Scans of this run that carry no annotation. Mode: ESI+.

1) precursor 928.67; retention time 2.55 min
{927.6636, 98} {928.6666, 100}

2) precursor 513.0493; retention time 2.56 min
{235.9768, 6} {239.0010, 7} {263.0005, 85} {264.0032, 6} {267.9669, 9} {278.9952, 11} {281.0112, 100} {282.0140, 8} {306.9906, 7} {325.0005, 6}

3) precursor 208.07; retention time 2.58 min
{136.0519, 11} {148.0520, 13} {151.0754, 76} {152.0787, 12} {163.0390, 9} {179.0704, 56} {180.0737, 11} {191.0340, 13} {192.0416, 32} {208.0686, 100}

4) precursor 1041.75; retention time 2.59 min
{1040.7467, 87} {1041.7493, 100}

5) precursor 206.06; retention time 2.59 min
{136.0519, 14} {148.0519, 17} {151.0754, 100} {163.0389, 15} {163.0753, 9} {178.0624, 10} {179.0703, 84} {191.0339, 26} {192.0417, 46} {206.0576, 7}

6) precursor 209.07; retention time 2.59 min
{137.0553, 9} {149.0552, 12} {151.0754, 22} {152.0788, 69} {164.0423, 7} {180.0737, 58} {181.0755, 9} {192.0377, 14} {193.0452, 33} {209.0706, 100}

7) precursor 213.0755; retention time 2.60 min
{81.0704, 7} {91.0547, 5} {109.0651, 17} {121.0287, 4} {139.0390, 4} {153.0545, 5} {154.0624, 72} {155.0661, 4} {181.0495, 100} {182.0530, 7}

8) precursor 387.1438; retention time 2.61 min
{105.0701, 21} {131.0491, 19} {133.0647, 50} {149.0596, 100} {161.0596, 35} {167.0701, 20} {177.0545, 88} {179.0702, 16} {192.0779, 40} {207.0651, 18}

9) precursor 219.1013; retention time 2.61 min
{131.0855, 29} {141.0698, 16} {157.0646, 19} {159.0803, 28} {174.0674, 49} {175.0751, 13} {186.0675, 14} {189.0909, 100} {201.0908, 40} {219.1014, 44}

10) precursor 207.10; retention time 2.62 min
{136.0520, 12} {148.0519, 17} {151.0754, 100} {152.0788, 6} {163.0389, 10} {163.0757, 9} {176.0832, 23} {179.0704, 85} {191.0342, 18} {192.0417, 44}

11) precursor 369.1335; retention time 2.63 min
{105.0702, 15} {131.0493, 19} {133.0649, 40} {149.0597, 56} {161.0597, 34} {177.0546, 100} {179.0702, 21} {192.0780, 36} {207.0651, 23} {337.1069, 14}

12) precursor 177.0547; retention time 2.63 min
{103.0546, 100} {106.0416, 39} {117.0337, 27} {121.0650, 34} {131.0492, 52} {145.0283, 11} {146.0726, 16} {149.0597, 84} {161.0597, 10} {177.0548, 88}

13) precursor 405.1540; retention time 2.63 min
{121.0651, 22} {135.0443, 24} {139.0754, 30} {149.0598, 33} {167.0703, 61} {177.0548, 39} {180.0780, 22} {182.0938, 32} {192.0781, 100} {207.0651, 52}

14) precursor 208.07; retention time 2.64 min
{136.0519, 11} {148.0517, 14} {151.0753, 75} {152.0786, 12} {163.0388, 10} {179.0701, 53} {180.0735, 11} {191.0337, 12} {192.0415, 30} {208.0683, 100}

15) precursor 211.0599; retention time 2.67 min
{95.0495, 25} {122.0363, 5} {140.0467, 6} {150.0310, 13} {167.0336, 4} {168.0415, 17} {178.0259, 23} {181.0128, 4} {196.0365, 55} {211.0599, 100}

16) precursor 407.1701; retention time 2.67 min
{119.0492, 19} {133.0650, 18} {151.0751, 41} {161.0595, 57} {167.0700, 19} {177.0544, 17} {179.0701, 100} {191.0700, 16} {192.0778, 59} {357.1330, 16}

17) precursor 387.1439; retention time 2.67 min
{131.0491, 19} {133.0648, 44} {149.0596, 90} {161.0596, 34} {163.0387, 17} {167.0703, 25} {177.0545, 100} {179.0703, 18} {192.0780, 33} {207.0647, 16}

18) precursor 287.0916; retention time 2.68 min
{65.0392, 5} {67.0549, 34} {85.0653, 19} {201.0182, 9} {202.0260, 3} {203.0339, 100} {203.0698, 13} {204.0372, 7} {227.1066, 4} {269.1170, 7}

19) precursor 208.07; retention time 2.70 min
{136.0521, 11} {148.0520, 13} {151.0755, 74} {152.0789, 11} {163.0391, 9} {179.0705, 56} {180.0738, 10} {191.0341, 12} {192.0418, 32} {208.0687, 100}

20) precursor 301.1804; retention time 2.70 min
{95.0860, 6} {109.1015, 13} {117.0702, 8} {121.0651, 100} {135.0807, 16} {137.0962, 8} {163.0755, 68} {187.1121, 8} {205.1220, 6} {301.1801, 71}

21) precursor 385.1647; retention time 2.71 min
{107.0494, 45} {114.0915, 17} {167.0701, 100} {231.1012, 19} {293.1168, 12} {310.0831, 10} {315.0863, 11} {328.0940, 19} {343.1174, 77} {353.1383, 10}

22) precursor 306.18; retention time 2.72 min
{121.1016, 24} {122.1049, 4} {145.0650, 4} {151.0392, 100} {152.0425, 16} {191.0706, 3} {201.0913, 15} {202.0949, 4} {306.1786, 43}

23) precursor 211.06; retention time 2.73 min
{95.0497, 25} {105.0703, 5} {107.0861, 8} {140.0470, 6} {150.0316, 8} {167.0704, 6} {168.0421, 23} {178.0262, 14} {196.0370, 57} {211.0605, 100}

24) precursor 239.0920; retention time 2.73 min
{123.0808, 15} {147.0444, 20} {151.0757, 50} {164.0470, 19} {179.0706, 100} {181.0498, 21} {183.0655, 50} {192.0420, 71} {196.0734, 70} {207.0656, 75}

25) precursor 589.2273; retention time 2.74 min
{114.0917, 30} {203.0531, 8} {205.0869, 4} {209.1650, 4} {228.1595, 3} {409.1623, 11} {415.0882, 3} {427.1726, 12} {429.0964, 4} {589.2263, 100}

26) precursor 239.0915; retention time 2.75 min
{151.0753, 50} {179.0702, 100} {180.0736, 23} {181.0494, 25} {183.0652, 55} {192.0416, 71} {193.0473, 24} {196.0730, 68} {207.0651, 67} {208.0699, 23}

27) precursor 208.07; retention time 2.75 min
{136.0518, 10} {148.0518, 11} {151.0753, 74} {152.0787, 10} {163.0387, 11} {179.0701, 57} {180.0735, 12} {191.0336, 12} {192.0415, 39} {208.0683, 100}

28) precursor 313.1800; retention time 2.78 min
{57.0706, 11} {161.0596, 24} {201.0910, 15} {213.1274, 22} {215.1066, 16} {225.0912, 17} {227.1063, 27} {243.1011, 11} {253.0860, 13} {313.1795, 100}

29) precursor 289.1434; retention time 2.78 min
{109.1014, 4} {137.0232, 17} {145.0645, 5} {153.0181, 10} {163.0388, 11} {163.0750, 8} {177.0544, 5} {187.0751, 8} {203.0700, 5} {289.1431, 100}

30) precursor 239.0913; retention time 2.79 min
{147.0439, 22} {151.0753, 41} {164.0464, 16} {179.0701, 100} {181.0494, 24} {183.0650, 59} {192.0414, 72} {196.0729, 63} {207.0649, 81} {208.0717, 16}

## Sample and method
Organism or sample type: Euphorbiaceae
Acquired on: Q-Exactive Plus
Study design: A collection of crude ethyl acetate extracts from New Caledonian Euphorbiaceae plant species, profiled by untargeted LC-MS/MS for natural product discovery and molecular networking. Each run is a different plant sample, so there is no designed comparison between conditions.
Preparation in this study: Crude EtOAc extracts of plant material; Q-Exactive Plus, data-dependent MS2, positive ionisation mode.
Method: Q-Exactive Plus, ddMS2, positive mode
Material: plant crude extract
Setting: New Caledonia
Extract: ethyl acetate
Data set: New Caledonian Euphorbiaceae part1
Keywords: euphorbiaceae, new-caledonia
